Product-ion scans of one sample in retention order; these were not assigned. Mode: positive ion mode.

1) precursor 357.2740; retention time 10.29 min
120.089 9
121.099 17
133.085 9
173.130 9
240.240 11
282.209 13
316.987 11
355.238 19
355.281 20
357.276 100

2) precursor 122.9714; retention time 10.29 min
80.938 81
98.948 72
100.946 53
103.956 100
107.059 100

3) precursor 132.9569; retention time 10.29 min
121.966 100
123.963 51

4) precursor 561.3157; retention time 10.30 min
281.294 14
286.140 7
310.310 11
418.181 7
502.974 8
515.318 19
519.266 8
534.820 8
559.383 100
559.515 56

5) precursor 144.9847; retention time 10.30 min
121.965 100
123.963 3
131.961 30
144.981 28

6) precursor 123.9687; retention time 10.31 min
93.992 61
100.948 71
121.965 100

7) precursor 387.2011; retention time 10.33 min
193.087 5
283.155 4
284.153 4
341.163 4
341.188 8
342.196 8
362.211 4
385.257 17
385.291 13
387.201 100

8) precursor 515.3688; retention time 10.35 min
249.135 42
327.207 58
381.068 56
413.281 48
436.997 88
447.004 58
467.531 42
503.359 41
512.497 100
513.419 55

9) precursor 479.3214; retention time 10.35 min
98.980 8
178.120 12
198.017 9
311.131 9
346.133 12
359.223 9
362.875 14
382.114 11
410.221 9
479.323 100

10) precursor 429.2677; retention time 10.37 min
90.970 8
151.075 9
163.151 9
187.104 7
226.960 8
333.148 8
397.364 10
426.895 8
427.220 9
427.305 100

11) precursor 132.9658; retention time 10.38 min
121.965 100
123.964 42

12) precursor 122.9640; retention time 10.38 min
80.938 8
82.934 8
83.059 11
90.932 9
98.946 14
100.947 12
105.954 9
108.946 9
122.968 100

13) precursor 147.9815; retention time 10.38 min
123.963 100
124.965 4
133.959 23

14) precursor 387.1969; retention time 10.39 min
252.016 3
252.966 3
285.151 3
328.093 2
341.200 9
342.193 8
371.213 5
385.183 4
385.259 15
387.198 100

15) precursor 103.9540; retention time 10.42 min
98.951 100

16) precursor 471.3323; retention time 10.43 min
109.104 5
139.071 4
339.167 4
411.086 4
468.290 4
468.363 5
468.421 13
469.253 5
469.360 4
471.329 100

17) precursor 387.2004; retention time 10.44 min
87.045 7
158.958 6
193.196 5
319.144 8
332.254 7
341.188 6
370.123 5
385.255 22
385.297 23
387.197 100

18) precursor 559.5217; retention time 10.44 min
153.128 29
361.013 29
457.280 95
511.299 30
515.326 64
519.267 34
520.258 37
520.956 31
556.330 34
557.383 100

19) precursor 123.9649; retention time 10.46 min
92.065 2
92.932 2
110.942 1
123.963 100

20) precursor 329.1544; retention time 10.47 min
91.980 5
158.971 11
165.052 6
268.249 9
283.088 6
285.318 4
305.898 4
311.176 6
327.151 6
329.156 100

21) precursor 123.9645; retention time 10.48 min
105.950 1
121.966 3
123.963 100

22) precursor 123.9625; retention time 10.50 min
76.033 2
82.935 2
121.965 1
123.964 100

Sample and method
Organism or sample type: Homo sapiens
Instrument: maXis
Study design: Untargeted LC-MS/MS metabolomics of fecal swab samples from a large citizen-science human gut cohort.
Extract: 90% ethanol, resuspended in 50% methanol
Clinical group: healthy
Material: feces
Study: AmericanGut3K dataset
Accession: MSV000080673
